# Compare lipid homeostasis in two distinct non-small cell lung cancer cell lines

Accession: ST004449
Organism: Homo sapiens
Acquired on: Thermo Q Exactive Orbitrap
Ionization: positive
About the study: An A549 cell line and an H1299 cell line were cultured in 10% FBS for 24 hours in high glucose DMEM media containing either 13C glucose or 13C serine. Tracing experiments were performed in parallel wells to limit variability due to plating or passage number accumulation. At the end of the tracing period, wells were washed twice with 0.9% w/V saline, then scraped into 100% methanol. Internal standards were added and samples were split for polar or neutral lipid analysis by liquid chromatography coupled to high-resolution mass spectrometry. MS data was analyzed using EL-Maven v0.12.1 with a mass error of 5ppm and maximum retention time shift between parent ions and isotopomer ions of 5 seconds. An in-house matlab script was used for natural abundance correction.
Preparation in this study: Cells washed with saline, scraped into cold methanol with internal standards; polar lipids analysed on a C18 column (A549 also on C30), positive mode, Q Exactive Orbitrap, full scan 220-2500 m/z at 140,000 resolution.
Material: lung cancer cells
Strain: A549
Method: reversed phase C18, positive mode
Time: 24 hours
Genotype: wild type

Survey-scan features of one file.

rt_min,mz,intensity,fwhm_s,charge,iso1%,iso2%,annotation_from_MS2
12.71,776.558,4.0e7,7,-,-,-,
12.71,779.567,2.5e7,7,1,44,-,
12.71,812.616,2.4e7,16,-,-,-,PC 38:3; C46H86NO8P [M+H]+
12.71,798.540,1.1e7,6,1,52,21,
12.71,801.551,6.6e6,6,1,45,-,
12.71,825.659,3.8e6,7,1,69,95,
12.73,778.563,7.4e6,6,-,-,-,
12.74,728.558,3.1e7,9,1,44,15,C41H79NO7P+
12.74,731.568,9.2e6,8,1,34,21,
12.74,770.604,8.9e6,6,1,63,-,
12.74,750.541,8.1e6,7,1,44,-,
12.74,794.568,7.5e6,6,-,-,-,
12.75,720.553,3.8e6,6,1,40,15,C39H79NO8P+
12.78,799.631,4.3e6,6,-,-,-,
12.79,765.608,3.7e7,6,1,50,55,
12.79,762.599,2.7e7,6,1,78,42,PC 34:0; C42H84NO8P [M+H]+
12.79,773.634,1.9e7,8,1,73,107,
12.79,777.649,1.7e7,6,1,56,68,
12.79,771.632,1.3e7,6,-,-,-,
12.79,769.620,1.1e7,7,1,61,-,
12.79,781.663,8.2e6,6,1,58,88,
12.79,797.621,5.1e6,8,1,55,-,
12.79,784.580,4.8e6,8,-,-,-,
12.79,785.678,4.2e6,6,1,64,97,
12.81,752.558,2.1e8,6,1,49,18,
12.81,663.453,1.3e8,6,1,46,12,C42H64O4P+
12.81,755.568,1.1e8,6,1,45,34,
12.81,774.540,4.6e7,6,1,48,-,C43H78NNaO7P+
12.81,777.554,2.3e7,11,1,45,-,
12.81,794.604,1.3e7,6,1,58,-,C46H84NO7P [M+H]+
12.81,685.435,1.2e7,6,1,50,11,
12.81,796.522,4.4e6,6,1,62,-,
12.81,722.501,4.1e6,6,1,45,-,
12.82,772.624,1.9e7,9,-,-,-,
12.86,792.551,8.0e6,6,1,46,-,
12.86,841.637,5.3e6,23,1,59,-,
12.87,770.569,3.3e7,6,1,61,27,C43H81NO8P+
12.87,843.647,4.1e6,7,1,52,51,
12.89,785.651,9.2e6,12,1,49,41,SM 40:2;O2; C45H89N2O6P [M+H]+
12.90,702.319,4.8e7,6,1,30,6,
12.90,773.571,7.3e6,8,1,42,-,
12.91,697.364,2.9e8,6,1,34,8,
12.91,746.569,1.7e8,6,1,47,22,
12.91,749.578,8.6e7,6,1,45,36,
12.91,768.550,3.2e7,7,1,49,-,
12.91,759.614,1.5e7,6,1,54,82,
12.91,815.614,1.4e7,9,1,48,-,
12.91,756.602,1.1e7,6,-,-,-,
12.91,757.606,1.0e7,6,-,-,-,
12.91,758.610,1.0e7,7,-,-,-,
12.91,605.549,9.8e6,6,1,43,18,
12.91,755.599,9.1e6,6,-,-,-,
12.91,778.575,8.2e6,6,1,43,-,
12.91,754.595,7.5e6,6,-,-,-,
12.91,763.626,6.7e6,6,1,45,-,
12.91,608.559,4.1e6,6,1,63,-,
12.91,783.597,3.6e6,9,-,-,-,
12.93,788.616,2.3e8,7,1,50,33,C44H87NO8P+
12.93,791.625,1.9e8,8,1,46,44,
12.93,801.659,4.9e7,7,1,64,83,
12.93,800.656,3.6e7,8,-,-,-,
12.93,797.647,2.8e7,8,-,-,-,
12.93,805.672,2.4e7,8,1,45,42,
12.93,796.644,2.4e7,7,-,-,-,
12.93,819.627,4.8e6,7,-,-,-,
12.94,798.649,3.1e7,8,-,-,-,
12.94,809.688,4.5e6,8,1,57,-,
12.95,799.653,4.1e7,8,-,-,-,
12.95,810.597,3.6e7,8,1,50,-,C44H86NNaO8P+
12.95,813.607,3.0e7,9,1,47,-,
12.95,823.640,8.7e6,10,1,59,73,
12.95,821.634,6.6e6,8,-,-,-,
12.95,822.637,6.5e6,11,-,-,-,
12.95,820.628,5.4e6,9,-,-,-,
12.95,818.626,4.2e6,7,-,-,-,
12.95,827.654,3.9e6,8,1,38,-,
12.97,811.665,2.5e7,7,1,55,31,
12.97,796.586,7.3e6,7,1,52,34,
12.97,833.648,5.7e6,8,1,57,38,C47H91N2O6P [M+Na]+
12.97,716.558,5.1e6,6,1,40,18,C40H78NO7P [M+H]+
12.97,815.678,4.0e6,7,1,54,43,
12.99,838.629,6.5e6,21,-,-,-,
13.02,772.586,1.0e7,9,1,45,35,
13.02,775.596,7.4e6,8,1,45,62,
13.06,814.632,3.3e7,9,1,51,37,PC 38:2; C46H88NO8P [M+H]+
13.06,817.642,2.4e7,9,1,48,68,
13.06,836.613,9.0e6,9,1,55,-,
13.06,839.625,7.1e6,11,1,53,-,
13.11,754.574,1.4e7,8,1,50,25,C43H81NO7P+
13.11,776.556,4.6e6,8,1,51,-,
13.12,757.583,5.6e6,8,1,42,46,
13.14,778.574,7.5e6,6,1,52,-,C45H81NO7P+
13.14,821.655,5.3e6,11,1,65,38,C46H91N2NaO6P+
13.14,781.584,4.9e6,7,1,41,-,
13.14,829.680,4.0e6,15,1,58,57,
13.17,799.670,8.2e6,8,1,56,-,SM 41:2;O2; C46H91N2O6P [M+H]+
13.33,565.566,6.9e6,6,1,38,8,
13.34,730.575,3.9e7,7,1,46,15,C41H81NO7P+
13.34,752.557,1.3e7,7,1,43,-,
13.34,733.585,1.2e7,7,1,41,-,
